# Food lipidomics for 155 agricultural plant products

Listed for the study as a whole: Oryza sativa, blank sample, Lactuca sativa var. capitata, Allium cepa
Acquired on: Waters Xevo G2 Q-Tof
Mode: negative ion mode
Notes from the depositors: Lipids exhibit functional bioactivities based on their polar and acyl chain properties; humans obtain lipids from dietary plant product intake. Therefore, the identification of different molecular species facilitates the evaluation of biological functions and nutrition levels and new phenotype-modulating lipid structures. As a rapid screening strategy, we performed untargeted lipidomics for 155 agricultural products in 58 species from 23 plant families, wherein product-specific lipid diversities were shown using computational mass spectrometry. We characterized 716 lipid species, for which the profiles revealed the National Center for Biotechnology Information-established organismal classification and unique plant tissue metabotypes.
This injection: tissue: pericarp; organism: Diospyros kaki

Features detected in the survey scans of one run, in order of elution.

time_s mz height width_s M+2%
545 669.444 2.7e2 2 -
545 255.828 2.4e2 3 -
545 137.009 1.4e2 2 -
546 322.711 3.7e2 2 -
546 216.884 1.2e2 2 -
546 121.040 1.8e2 1 -
546 700.503 1.6e2 2 -
547 199.806 2.0e2 1 -
547 320.719 3.0e2 1 -
547 161.887 1.6e2 1 -
547 197.808 3.6e2 4 -
548 146.963 3.6e2 2 -
548 696.470 2.2e2 2 -
548 226.900 1.1e2 3 -
548 107.023 2.3e2 4 -
548 139.009 2.1e2 5 -
548 127.050 1.4e2 2 -
548 146.969 3.2e2 3 -
549 344.186 2.4e2 2 -
549 691.429 1.2e2 4 -
549 219.844 3.2e2 2 -
549 671.466 1.4e2 2 -
549 133.013 1.0e2 2 -
550 320.713 2.1e2 1 -
550 148.054 1.4e2 4 -
551 101.936 2.1e2 3 -
551 263.887 1.2e2 2 -
551 195.810 4.1e2 2 -
551 146.967 2.2e2 2 -
551 102.931 1.1e2 2 -
551 101.933 2.2e2 4 -
551 144.925 1.9e2 3 -
552 144.880 3.5e2 1 -
552 199.805 1.9e2 2 -
552 106.042 2.0e2 2 -
552 1005.834 1.3e2 3 -
552 197.807 4.2e2 3 -
552 319.226 2.9e2 1 -
552 693.455 2.6e2 2 -
552 107.027 2.3e2 2 -
552 961.829 1.4e2 2 -
553 187.945 1.8e2 6 -
553 959.829 4.9e2 6 -
553 142.881 4.8e2 1 -
553 243.900 2.3e2 1 -
553 300.203 2.1e2 3 -
553 144.882 3.9e2 2 -
553 159.977 3.2e2 1 -
553 221.845 2.0e2 1 -
553 696.478 1.5e2 2 -
554 123.059 1.5e2 3 -
554 286.755 1.1e2 4 -
555 245.951 1.8e2 2 -
555 136.051 1.2e2 3 -
555 959.840 2.2e2 2 -
555 671.464 1.8e2 4 -
555 197.808 4.1e2 2 -
555 134.035 1.2e2 2 -
555 320.714 4.0e2 2 -
555 142.885 2.2e2 3 -
555 106.043 1.7e2 2 -
556 146.963 3.3e2 2 -
556 115.918 1.4e2 3 -
556 974.819 3.1e2 2 -
556 315.197 2.1e2 2 -
557 144.881 3.8e2 6 -
557 974.799 3.1e2 3 -
557 219.847 4.6e2 2 -
557 159.978 2.4e2 3 -
557 975.788 1.9e2 3 -
557 130.990 1.4e2 2 -
557 150.068 1.1e2 2 -
557 130.041 1.1e2 2 -
557 102.933 1.9e2 3 -
557 189.862 1.4e2 2 -
557 169.876 1.2e2 3 -
558 300.198 1.3e2 3 -
558 197.800 1.6e2 3 -
558 485.287 1.6e2 3 -
558 195.812 3.7e2 5 -
558 862.775 2.8e2 2 -
558 123.057 2.6e2 2 -
558 136.051 1.6e2 2 -
558 257.142 1.2e2 2 -
558 121.026 1.0e2 2 -
559 974.819 3.0e2 2 -
559 691.437 1.5e2 1 -
560 180.860 2.6e2 2 -
560 670.458 1.9e2 1 -
560 148.048 1.7e2 2 -
560 671.475 1.9e2 3 -
560 243.900 1.8e2 1 -
561 182.838 1.4e2 3 -
561 974.806 3.0e2 3 -
561 107.027 1.6e2 3 -
561 199.805 3.3e2 4 -
561 119.024 1.2e2 2 -
562 695.474 2.4e2 2 -
562 144.878 2.3e2 4 -
562 123.057 1.5e2 3 -
